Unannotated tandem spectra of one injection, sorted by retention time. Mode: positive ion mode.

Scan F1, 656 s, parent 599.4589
peak_mz = [135.0854,158.9650,174.9472,201.0815,226.9505,251.1505,279.1976,280.1907,288.9221,321.1058,321.1688,322.1837,328.0037,329.2050,336.9958,341.2470,342.9144,358.0397,362.9268,377.0460,390.0121,424.8992,426.5146,430.3867,433.0372,460.3954,481.2161,487.3913,498.8992,511.2971,569.8206,596.3700,596.6612,596.8535,597.3834,599.4633]
intensity = [1049,1495,1116,804,2590,937,1384,915,1562,1005,3437,804,826,1027,960,982,848,826,1853,1027,848,1183,1005,960,781,848,893,870,1027,804,937,1005,1071,937,2142,9999]

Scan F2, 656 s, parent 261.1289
peak_mz = [156.0975,167.8787,188.9858,190.9845,218.1526,248.1288,261.1306]
intensity = [576,603,643,509,536,550,9999]

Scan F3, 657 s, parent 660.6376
peak_mz = [57.9893,145.0971,184.8870,205.9275,217.1191,220.9628,242.9244,248.1414,248.2072,252.8708,261.1063,263.1135,266.1956,294.9440,304.2719,320.8615,329.2375,331.2243,352.2342,362.9202,419.3483,424.8844,524.8329,550.7512,559.4223,590.1650,590.5471,591.5341,623.3989,626.3240,628.9265,629.9051,657.3653,657.6227,658.6165,660.6458]
intensity = [1218,897,1688,854,940,918,1004,918,1346,1816,1068,918,1346,897,897,1239,876,897,1111,918,854,854,1389,983,940,983,1025,876,1367,1068,1218,1132,1538,876,1987,9999]

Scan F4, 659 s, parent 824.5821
peak_mz = [167.1085,200.9488,216.9255,220.0171,220.9331,221.1343,226.9504,313.2732,329.2518,336.2691,382.3507,430.3370,437.8834,453.8257,470.9337,488.8728,501.1106,516.3673,543.4489,547.2505,548.4756,551.0233,559.4829,580.5880,582.5938,585.4653,611.6386,615.2714,654.5862,658.3645,692.8328,720.7723,786.5635,821.5544,822.6557,824.5903]
intensity = [794,896,917,998,896,896,2383,1080,733,937,754,876,754,937,876,1100,733,855,896,1018,978,733,876,855,876,774,815,774,754,876,855,876,815,1080,774,9999]

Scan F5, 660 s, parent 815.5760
peak_mz = [134.0995,190.1492,205.2027,216.9695,226.9473,229.2150,236.0260,243.9396,252.8849,276.1478,288.9322,335.2589,350.2498,351.2786,352.2623,382.2806,386.2403,388.8495,414.2168,426.0706,431.3036,476.8167,510.8424,511.4273,515.9694,651.8647,695.5751,729.6257,731.5837,755.5417,801.7787,812.2262,812.5075,812.5913,813.5984,815.5865]
intensity = [1703,1790,2227,1746,3056,2007,2182,3449,1703,2488,2052,1834,1790,2007,1790,1703,1746,1834,1703,1703,1790,1877,1921,2096,1921,1921,1921,1746,1877,1877,1746,3187,1834,9299,8553,9999]

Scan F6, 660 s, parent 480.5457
peak_mz = [179.9841,201.0955,208.1352,226.9489,243.9358,255.2831,256.2650,256.3016,264.8627,265.1931,282.3299,286.3131,288.9288,308.1443,313.1320,360.9904,368.2752,369.8350,371.1671,380.3027,388.9397,392.3578,411.1281,423.3303,436.9635,439.1531,441.2941,441.8401,465.3790,476.4691,477.3192,477.4601,477.7993,478.2914,478.7263,480.5501]
intensity = [249,217,238,350,244,223,254,307,244,286,233,217,297,238,212,217,207,249,397,207,212,233,233,212,212,254,323,265,270,212,238,286,265,265,286,9999]

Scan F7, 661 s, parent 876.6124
peak_mz = [145.0851,162.0991,200.9657,214.9717,216.9654,226.9508,271.0456,277.1077,288.9220,289.2367,305.1716,313.2693,336.7765,336.9299,368.3936,372.1694,387.9043,411.1887,422.9339,471.8367,535.2729,537.3792,604.8703,634.6271,662.6661,663.6577,732.0090,737.5356,750.6920,770.7756,809.8515,810.3726,826.7592,866.9424,873.7241,876.6237]
intensity = [1592,1173,1229,1537,1843,2038,1201,1312,1537,1117,1368,1312,1117,1955,1312,1285,1537,1201,1229,1452,1648,1285,1285,1676,1340,1424,1452,1396,1201,1257,1173,1676,1173,1201,1257,9999]

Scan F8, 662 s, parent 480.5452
peak_mz = [123.1195,176.9423,186.0383,200.9595,214.9306,217.1155,226.9572,228.2692,234.9930,243.9265,256.2945,270.3213,288.9212,291.2328,310.9200,311.2043,355.8279,363.8915,367.2934,371.1527,372.1646,411.1270,412.2334,414.0780,415.2816,415.9023,438.9698,441.3011,443.3546,443.7402,469.0211,477.3484,477.5284,478.3769,478.5444,480.5493]
intensity = [334,221,238,317,277,260,226,209,249,232,272,294,244,215,221,244,244,289,221,374,238,260,244,215,215,221,244,612,238,260,215,221,255,317,334,9999]

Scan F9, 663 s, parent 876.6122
peak_mz = [116.0905,161.1367,166.1138,174.9682,217.0073,226.9886,252.9237,301.2229,322.3728,345.2344,377.0196,394.4127,439.2376,447.9757,450.8786,455.3899,460.4503,472.4730,515.9919,517.3309,536.3524,551.3594,565.5190,597.5771,602.9459,634.7394,662.7687,663.7925,677.8894,705.7480,782.9362,872.7599,872.9510,873.7766,874.7386,874.8145]
intensity = [2800,3199,2866,3332,3066,9999,3066,2999,2800,2599,3199,2866,3066,2731,2665,2866,3332,3332,3531,2999,3865,3666,2999,2731,2800,3733,4597,2731,2999,2800,2999,4133,2665,5398,3465,3666]

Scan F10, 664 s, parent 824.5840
peak_mz = [149.0500,190.1369,192.1814,193.1179,220.2515,227.1784,233.1903,236.2028,247.1802,271.0251,288.9679,289.9825,308.9332,314.3897,322.2657,362.9816,378.9736,431.9624,490.2179,530.6154,566.9872,582.6867,606.8177,619.2009,625.9198,688.0579,698.7387,760.9725,782.8917,784.9926,799.0063,804.0381,808.8253,821.8275,822.8421,822.8879]
intensity = [3873,3028,2817,2957,3028,3028,3169,3169,4436,2957,9999,2887,3732,2957,4014,3450,3591,3873,2887,2817,3380,4436,3380,3169,3239,3169,4014,5844,3380,3169,4366,3732,4295,3380,3380,4929]

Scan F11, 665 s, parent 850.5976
peak_mz = [109.1134,178.1231,226.9932,243.0348,264.1233,372.2235,389.4127,419.3362,421.3724,430.9839,455.4925,494.6560,494.7012,509.4842,530.3311,539.5143,559.4252,577.9565,581.9368,608.7136,608.9866,609.9890,613.4692,646.9316,693.8125,711.7937,715.9574,716.7297,717.7352,718.7410,815.2055,832.6984,833.6923,847.7241,847.8512,848.7275]
intensity = [5814,5000,9070,5000,5000,4653,5700,4767,5933,5118,4885,5814,5814,5350,4767,5118,5232,4885,6279,9420,5118,4885,4767,4885,5118,5118,5000,8141,9999,4885,5118,5582,5814,5350,6511,4885]

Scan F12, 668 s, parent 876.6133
peak_mz = [105.0691,106.0629,146.1150,214.9781,226.9503,243.9485,265.9581,266.8611,306.9013,327.1709,362.9248,368.4120,384.8836,420.8852,434.2878,451.8683,452.1899,495.1225,569.8336,593.4413,608.8847,634.6345,635.6271,638.6597,662.6466,671.8356,676.5379,692.6377,704.6081,743.5158,792.6800,841.5485,872.1344,874.4787,874.5982,876.6231]
intensity = [580,594,660,594,1847,607,620,620,805,567,580,620,607,620,580,712,594,580,580,580,989,1517,844,607,844,844,726,646,633,580,620,633,620,752,844,9999]

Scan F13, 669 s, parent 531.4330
peak_mz = [128.9904,139.0272,158.9914,164.9540,209.0439,218.1596,226.9924,256.9471,259.9933,275.2419,276.2404,278.1955,313.1914,315.2094,323.8508,338.2004,345.3051,387.4402,398.9599,453.8587,455.3940,457.8154,459.2986,463.8996,487.4727,490.3728,493.4186,496.9129,523.7205,525.3478,527.3843,528.6432,529.3947,529.4702,529.4801,529.6482]
intensity = [5534,3660,7854,3572,4465,4285,9911,3572,3215,4107,3482,3572,4017,5447,3482,3660,3927,3750,3572,4285,6249,4285,3660,3482,3215,4197,4197,3927,4465,4017,3750,9999,4375,6784,3215,5894]

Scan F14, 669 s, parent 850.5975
peak_mz = [108.0993,136.0698,144.1065,146.1181,150.1171,158.9873,159.1397,194.9868,199.1751,203.2063,215.0061,226.9928,229.1931,288.9704,343.2371,442.4583,446.9028,447.9814,465.3067,474.4397,480.5458,525.3296,569.6212,576.5488,600.6080,608.7163,609.7176,612.3860,637.7643,714.9257,719.5950,832.7111,847.8316,848.7372,848.8177,848.8713]
intensity = [4424,6925,4617,5097,4712,7405,4038,4424,5483,4424,5097,9328,4136,5097,4136,4136,4807,5863,4136,4519,4231,4326,5192,4231,4712,9999,4424,4807,4519,4231,5673,4231,4424,7210,5192,5287]

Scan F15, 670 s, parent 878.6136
peak_mz = [200.1819,215.0072,217.0119,226.9917,235.2283,243.0457,255.2749,271.0288,290.2372,301.2440,310.9799,336.9900,370.1114,382.9014,412.9504,424.9843,427.3590,431.0010,436.9410,473.0189,520.5189,564.3749,608.9728,634.7405,635.7382,688.1476,703.7729,759.5248,795.9050,809.6077,849.5369,874.7521,875.7559,876.7675,876.8907,878.6157]
intensity = [1067,1390,838,1352,895,857,876,857,914,876,952,876,838,876,914,838,972,895,876,933,876,838,1085,1751,1257,895,876,990,895,857,1162,1504,1180,9999,838,1314]

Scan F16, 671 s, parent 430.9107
peak_mz = [139.0035,158.9890,191.1481,212.7606,226.9385,226.9900,244.0485,252.9269,265.1529,281.2709,292.9671,294.9894,320.9168,360.3699,362.9906,363.2433,364.9940,390.4620,428.4261,428.8037,429.3491,429.3948]
intensity = [612,3012,695,894,729,9999,679,662,762,579,480,762,612,596,596,894,662,596,729,596,629,1109]

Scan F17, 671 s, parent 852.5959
peak_mz = [108.9201,119.1078,138.0829,185.1370,194.1981,200.9850,209.1156,226.9889,231.1312,247.2427,258.2181,322.3121,349.2286,389.8645,451.1575,458.4367,461.3732,495.6563,498.5979,515.9753,535.2467,567.1340,578.9686,579.9556,607.9311,608.7155,628.5815,636.7361,637.7367,757.6107,814.6829,819.3477,849.7145,849.8215,849.9650,850.7469]
intensity = [695,939,939,730,991,1339,800,2016,887,748,921,852,904,730,800,869,748,782,817,1026,748,748,713,800,834,765,782,991,817,869,782,782,1234,1808,765,9999]

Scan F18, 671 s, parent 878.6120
peak_mz = [104.1280,201.2051,206.2359,216.9520,217.0031,226.9896,266.0222,272.9847,286.3000,317.1979,324.3304,337.9145,355.2686,357.1505,367.3095,399.2853,451.3436,498.9951,551.3858,576.9556,602.9702,608.9768,630.4941,634.7394,634.8293,635.7525,636.7564,662.7778,676.8896,706.8746,758.8438,796.9149,836.6948,874.9456,876.6737,876.7715]
intensity = [907,846,1028,927,1169,1411,1028,927,947,887,907,1229,866,1209,887,866,887,887,887,987,1028,1531,967,1955,1048,1391,1471,1048,846,1108,927,866,967,866,1270,9999]

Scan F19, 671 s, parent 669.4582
peak_mz = [137.1536,158.9848,193.1124,226.9879,235.1700,247.1676,249.1931,271.1758,275.2122,286.1317,333.0625,335.0632,347.8723,378.9697,393.2971,395.2431,430.9944,498.9753,513.3414,531.1978,541.4207,595.4189,622.5433,641.0778,659.5723,661.9462,666.5389,666.6954,666.7817,666.8917,667.1127,667.5822,667.6375,667.8202]
intensity = [3420,4189,3763,9321,3504,3420,5985,3675,3504,3934,3675,4615,4702,4102,3763,4018,9999,6327,4018,3504,3420,3420,3763,4018,3591,3675,4874,3763,4444,3934,8378,6327,4531,4189]

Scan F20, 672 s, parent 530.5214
peak_mz = [109.0804,158.9614,166.1293,224.2103,226.9499,226.9931,231.1073,243.9315,254.2818,275.1988,297.9893,315.2335,324.8458,341.3562,358.2570,376.8129,388.1502,430.9088,437.3327,441.8348,472.0516,482.8224,495.2637,495.3282,527.3265,527.4561,527.5517,528.3006,528.4194,528.5554,528.8085,530.5256]
intensity = [261,538,272,255,1941,311,238,288,233,227,222,255,244,227,288,294,238,222,250,272,238,238,266,349,300,227,455,300,250,488,227,9999]

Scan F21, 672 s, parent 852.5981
peak_mz = [107.0880,135.0836,138.0900,144.0796,162.0531,199.1159,214.9676,216.9689,220.9418,226.9499,233.2300,237.1395,265.9659,275.1261,288.9174,332.3347,362.9848,379.8981,390.2428,460.3939,554.8544,578.4736,608.6131,609.5519,609.5997,610.6136,628.4455,636.6404,636.7293,692.8623,766.7566,831.5878,849.5637,849.5980,850.6008,852.6055]
intensity = [644,825,660,644,660,779,1214,720,690,1889,809,704,674,644,959,720,660,690,720,704,660,825,1199,690,884,704,870,2129,870,900,779,690,765,840,6850,9999]

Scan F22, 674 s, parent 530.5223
peak_mz = [87.9515,90.9918,164.9515,226.9909,243.9868,255.2687,269.0045,275.2458,276.9920,286.2905,288.9706,293.2765,325.0591,325.1094,356.9707,371.8443,401.3489,404.3329,414.8542,417.2570,448.8743,488.3962,519.1080,521.6277,526.0828,526.4617,527.6132,528.4836,528.6363]
intensity = [1651,1973,1926,9999,2064,1835,2110,2934,1789,2477,1697,2477,1973,2615,1605,2248,1605,1926,1697,2019,1835,1973,2248,1697,2019,2156,1697,2156,3073]

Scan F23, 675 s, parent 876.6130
peak_mz = [126.1210,145.1505,159.0257,213.2149,217.1859,220.9983,227.0270,260.0048,269.0560,273.2414,290.2824,313.3743,331.0332,334.0822,336.9405,337.2365,379.3827,431.1133,449.3669,449.4682,485.5304,492.4893,534.2601,547.6575,565.9839,611.6270,627.7997,632.6967,634.8418,638.8547,784.4616,826.0405,844.8068,845.4086,874.8921,874.9698]
intensity = [2766,2941,2648,2353,3177,2411,9999,2353,2648,2648,2881,2529,4177,2294,3766,2294,3588,4177,2648,3236,2822,3000,3647,2411,2529,2470,2411,2294,4118,2294,2353,2588,2411,2588,6531,4177]

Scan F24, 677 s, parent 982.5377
peak_mz = [133.0131,159.1495,192.1676,218.1799,226.9853,234.2096,240.1004,272.2487,289.0174,292.0425,313.0959,351.6989,353.8558,362.9809,367.0960,368.9751,370.9739,372.9735,408.9153,422.2758,429.9750,447.9926,469.3849,481.3264,491.2761,612.7493,613.7452,614.7483,679.3151,748.8928,753.2673,818.8578,864.9896,932.4535,938.6873,980.7178]
intensity = [1218,1360,1218,1388,2634,1218,1388,1558,1190,2945,1247,1416,1247,1303,1247,5352,3030,4191,1331,1218,1444,1303,1247,1190,1218,9999,7564,2521,1218,1303,1360,1247,1416,1529,1218,9547]

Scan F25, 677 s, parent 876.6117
peak_mz = [109.1134,147.1083,161.0836,217.0143,217.1815,226.9878,245.0351,245.0569,260.0860,294.9890,298.2733,333.2659,357.1806,362.9982,379.3612,430.3919,442.3613,467.2916,538.2069,551.3578,561.0222,567.1436,577.5185,578.5473,634.7407,645.2121,662.7836,663.7887,702.9590,726.4333,746.7538,760.1821,864.2873,873.2634,873.8240,874.7534]
intensity = [6295,5307,6295,5431,5431,9750,5801,7159,5801,5182,6170,5801,5307,5551,5182,6664,5307,6170,5307,5676,5676,6789,5307,5431,9380,5926,7034,8147,6540,5801,5551,6045,5801,5551,5926,9999]

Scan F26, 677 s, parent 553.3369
peak_mz = [158.9989,165.1890,227.9891,235.0907,279.2418,329.2379,362.9913,371.0572,385.2200,395.2787,406.4439,413.9742,420.9640,441.2884,441.8592,444.2974,497.3633,498.3654,499.3647,510.6214,522.3452,538.4240,549.6813,549.7186,550.7191,550.8018,550.9045,551.1428,551.4507,551.5375,551.7166]
intensity = [347,362,354,362,370,302,309,302,332,317,339,309,392,1357,302,302,9999,3242,475,317,317,354,309,317,1946,354,332,362,384,302,1056]

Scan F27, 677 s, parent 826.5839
peak_mz = [107.0690,133.0085,136.0766,137.0814,155.1402,218.9567,226.9888,236.2456,237.2715,243.0416,288.9695,313.2579,321.9192,322.3192,350.9474,380.3969,451.4239,493.3560,556.9565,561.5078,562.6119,572.5693,582.6965,583.6912,584.5516,584.7123,610.7273,616.6677,687.8282,729.2792,746.9714,823.6761,823.7496,823.8926,824.7291,825.0832]
intensity = [1175,1148,1148,1557,1148,1366,1420,1202,1202,1175,1230,1202,1202,1503,1476,1284,1339,1448,1695,1257,1202,1148,1885,1148,1311,1230,2431,1311,1148,1202,1393,1503,1530,1995,9999,1148]

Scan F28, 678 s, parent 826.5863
peak_mz = [122.1060,130.0694,136.0502,144.0727,145.0969,204.0779,216.9206,221.2317,226.9528,242.9984,288.9267,291.9163,318.2409,335.2403,361.2206,362.9322,374.8343,459.4471,475.8910,488.8930,490.4620,557.4553,582.6016,584.5981,610.6440,611.6310,622.8712,641.1721,646.9398,671.6194,675.4155,690.9788,760.5598,813.7516,824.5899,826.5930]
intensity = [851,704,835,818,720,769,835,720,1310,720,1064,671,687,655,655,1456,704,704,737,769,835,1162,1015,737,737,982,785,720,687,835,687,687,982,671,4697,9999]

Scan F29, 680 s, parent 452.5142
peak_mz = [127.1129,141.1232,159.1176,178.9918,188.9786,190.9783,220.9265,242.2819,260.2154,291.8546,304.9065,315.0143,319.9432,372.2720,382.2950,382.8322,385.1803,392.9916,405.2567,411.2116,413.2590,431.2196,433.8934,449.1982,450.2988,450.4052,450.8573,452.5188]
intensity = [575,330,377,386,339,330,386,330,377,330,367,339,367,415,349,339,273,330,500,462,339,405,396,367,386,396,339,9999]

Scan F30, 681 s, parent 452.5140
peak_mz = [62.9687,109.0992,184.8947,226.9521,242.2852,260.0295,261.0265,280.2966,299.0589,301.9222,321.0052,364.8567,371.1904,373.7176,385.1671,388.3034,396.4318,409.2411,449.3842,450.2579,452.5163]
intensity = [399,552,438,257,390,342,428,333,390,352,390,371,495,438,552,580,333,371,399,333,9999]

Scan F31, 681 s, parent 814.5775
peak_mz = [122.0971,133.1032,135.0250,136.0723,145.0992,168.0666,201.1628,214.9700,215.1846,218.9140,219.2204,226.9506,226.9933,303.2584,305.1606,326.8794,342.3206,352.2595,362.9206,416.2436,430.9167,506.8192,527.5601,551.1483,556.5484,598.6152,611.3569,636.8152,650.7057,716.9398,744.8404,768.6320,779.5174,811.5233,811.6259,812.5911]
intensity = [1769,1947,1991,2080,2125,1815,2787,2212,2390,1947,3274,3982,2080,1858,1858,1815,2125,2876,3099,1858,3451,1858,1991,1903,1858,2964,2257,2168,2168,1858,1858,1947,1991,2301,2080,9999]

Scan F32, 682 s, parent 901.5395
peak_mz = [226.9479,362.9230,430.9165,460.2273,492.2525,505.2143,519.2386,520.2449,522.2515,531.2349,533.2581,534.2587,591.2625,592.2699,593.2736,594.2792,595.2817,627.2916,687.3549,688.6683,757.4321,770.8552,814.5037,836.4912,867.5455,868.5558,869.5239,870.5126,871.5223,883.5236,884.5443,898.6460,898.7147,899.5339,899.6291,901.5468]
intensity = [934,438,402,528,485,377,561,1049,309,291,1355,402,420,1778,7011,2263,564,381,302,295,471,287,298,305,392,345,912,651,266,266,428,492,309,500,302,9999]

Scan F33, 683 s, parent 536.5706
peak_mz = [179.0879,180.9865,239.0529,241.8085,250.1481,254.2852,256.2583,261.1449,284.2950,285.0412,335.2657,336.8125,336.8381,422.4423,429.2636,434.2091,453.7762,468.8235,492.5443,494.5397,507.2675,512.3315,515.3450,520.5786,525.0903,532.8668,533.3756,533.5101,533.5802,533.8438,534.3319,534.5600]
intensity = [3762,3464,3762,3861,4453,3661,3167,7722,9999,4255,3762,3562,3464,3762,3562,3661,3464,4453,4553,4057,3861,4158,3464,4356,5543,5740,7524,3562,3464,4356,3861,9503]

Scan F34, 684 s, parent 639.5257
peak_mz = [147.1196,185.1327,187.1146,193.0879,226.9512,231.0558,242.9234,294.9463,302.2157,310.3340,316.9918,333.9182,340.2281,350.1853,362.9257,378.9094,398.2401,442.9688,497.7555,502.9326,508.1948,530.5255,530.8510,596.4985,636.5161,636.6808,637.3585,637.4847,637.6640,639.5305]
intensity = [4524,3491,3491,3412,8172,4048,3969,3810,3810,3651,3332,3412,3491,4444,5713,3969,4127,3491,3651,4127,3969,4762,3810,3889,3810,5000,4206,7061,5158,9999]

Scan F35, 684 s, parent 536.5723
peak_mz = [188.9868,244.2683,261.1404,264.1012,264.2759,272.1565,279.2543,284.3026,285.2975,292.2252,309.2186,318.7907,355.2047,367.1786,371.1630,379.1767,405.2965,426.7883,444.2430,453.7817,458.3633,461.2566,467.3156,474.2763,482.5379,492.1857,492.5389,520.0033,520.5889,523.4352,533.3361,533.5661,533.8309,534.3549,534.5594,536.5762]
intensity = [691,676,584,538,538,784,906,876,1306,768,737,691,614,784,568,768,614,645,676,538,553,829,599,630,538,707,568,660,614,538,922,476,676,553,1321,9999]

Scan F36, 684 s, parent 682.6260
peak_mz = [109.0990,137.1327,163.1086,199.1551,248.1755,249.1471,282.2822,287.1617,287.1937,288.2050,289.1775,290.1803,301.2094,315.1924,317.2363,329.2090,330.2073,333.2712,357.2391,358.2508,359.2556,360.2598,375.2532,442.1985,499.7066,529.4556,569.4886,639.5292,640.5362,641.5328,650.4205,679.5223,680.4590,680.5295,680.5840,682.6273]
intensity = [461,479,479,452,2983,976,669,751,687,1311,4990,751,768,479,488,7284,1048,579,2541,1799,1356,787,597,488,497,1257,1266,9999,3662,606,488,1284,570,714,723,1211]

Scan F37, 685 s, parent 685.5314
peak_mz = [248.1743,249.1450,249.1741,250.1443,277.1760,278.1789,287.1969,288.2034,289.1771,290.1827,329.2080,330.2116,330.2522,357.2390,358.2448,359.2538,360.2596,375.2478,530.4647,569.4889,639.5311,640.5341,641.5393,682.6292,683.4294,685.5376]
intensity = [3459,3591,584,314,989,426,772,843,6498,1086,8788,1981,352,2187,1937,1456,396,388,317,1174,9999,3349,925,332,405,2754]

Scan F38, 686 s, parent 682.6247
peak_mz = [195.1340,207.1001,226.9529,247.1660,248.1740,249.1455,249.1797,275.1984,277.1767,282.2781,287.1611,287.1944,288.2050,288.9208,289.1772,301.2126,304.2747,317.2083,319.2613,320.2686,329.2087,330.2122,357.2374,358.2465,359.2506,360.2542,375.2461,529.4484,569.4866,570.4968,639.5295,640.5344,665.6288,678.5929,680.6249,682.6206]
intensity = [811,811,760,698,3911,6537,657,934,1067,975,698,709,2812,739,9999,811,657,770,667,852,9330,1632,2617,3132,2269,852,1324,1037,1478,760,9711,2854,698,657,709,1981]

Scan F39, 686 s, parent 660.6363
peak_mz = [184.8818,189.0824,221.1110,221.1472,226.9569,242.9140,249.1467,249.1727,254.9928,261.1469,272.1958,288.9456,289.1746,289.9273,297.3468,301.2960,317.2042,332.1856,335.2122,346.7821,366.2371,372.2255,383.2666,388.8488,390.9542,424.8916,456.8403,524.8182,617.4922,627.3775,657.3856,657.4995,657.5432,658.3666,658.5992,660.6448]
intensity = [884,962,864,1454,786,1002,806,1061,1120,1061,904,806,845,943,1454,806,825,923,923,806,904,806,982,825,864,1316,1199,1335,806,884,1199,1985,1022,1100,1376,9999]

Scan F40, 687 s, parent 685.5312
peak_mz = [137.0536,226.9534,247.1284,247.1670,248.1740,249.1461,250.1502,277.1799,287.1625,287.2002,288.2043,289.1765,290.1827,291.1874,304.2745,317.2128,320.1957,329.2089,330.2117,331.2180,357.2387,358.2452,359.2567,375.2478,529.4514,569.4890,570.4899,639.5317,640.5356,641.5363,664.6202,666.6260,683.4274,683.6430,685.5360]
intensity = [402,349,307,751,4550,8178,1503,425,563,560,3081,9999,2276,452,594,487,318,6948,1828,314,2480,1889,2001,602,326,1406,448,5844,2732,1422,349,349,966,659,3462]

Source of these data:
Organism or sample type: Cyanobacteria
Mass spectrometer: maXis
Preparation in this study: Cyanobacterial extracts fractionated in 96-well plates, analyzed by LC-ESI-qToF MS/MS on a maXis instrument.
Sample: method: LC-ESI-qToF MS/MS, maXis
Data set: Cyanobacteria
MassIVE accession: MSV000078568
